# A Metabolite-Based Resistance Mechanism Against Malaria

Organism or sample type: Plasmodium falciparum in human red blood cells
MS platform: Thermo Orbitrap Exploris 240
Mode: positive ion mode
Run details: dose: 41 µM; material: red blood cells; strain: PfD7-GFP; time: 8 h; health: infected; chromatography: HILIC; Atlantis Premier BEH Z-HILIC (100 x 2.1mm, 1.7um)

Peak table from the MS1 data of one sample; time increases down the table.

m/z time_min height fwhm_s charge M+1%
796.5261 16.71 1.7e5 6 - -
897.8177 16.71 1.6e5 13 - -
844.1080 16.73 5.5e5 11 - -
842.9989 16.73 5.2e5 11 - -
223.9885 16.73 5.2e5 10 - -
241.9992 16.73 4.6e5 8 - -
846.2195 16.73 4.2e5 13 - -
845.0522 16.73 4.1e5 6 - -
842.9428 16.73 4.1e5 14 3 77
337.9688 16.73 3.5e5 10 - -
845.2186 16.73 3.4e5 15 - -
838.0513 16.73 3.2e5 15 - -
847.2734 16.73 3.0e5 9 3 115
845.3298 16.73 2.8e5 22 - -
893.7024 16.73 2.6e5 22 - -
723.3349 16.73 2.6e5 12 - -
793.8377 16.73 2.6e5 7 - -
804.2597 16.73 2.5e5 12 - -
887.1736 16.73 2.5e5 8 - -
894.8184 16.73 2.5e5 13 - -
895.4629 16.73 2.3e5 8 - -
423.9542 16.73 2.1e5 6 - -
898.7581 16.73 1.8e5 5 - -
799.6834 16.74 4.7e5 6 - -
844.0529 16.74 3.6e5 16 - -
846.1631 16.74 3.4e5 16 - -
852.7179 16.74 3.0e5 9 - -
805.5277 16.74 3.0e5 15 - -
895.2295 16.74 2.7e5 16 - -
795.6826 16.74 2.5e5 7 - -
800.7350 16.74 2.5e5 19 - -
850.0525 16.74 2.4e5 6 - -
192.0614 16.74 2.3e5 7 - -
309.9739 16.74 2.0e5 6 - -
758.2495 16.76 5.4e5 13 - -
892.5283 16.76 4.7e5 6 - -
800.5243 16.76 4.2e5 10 - -
893.4678 16.76 3.6e5 18 - -
891.4686 16.76 3.2e5 17 - -
804.3121 16.76 2.8e5 6 - -
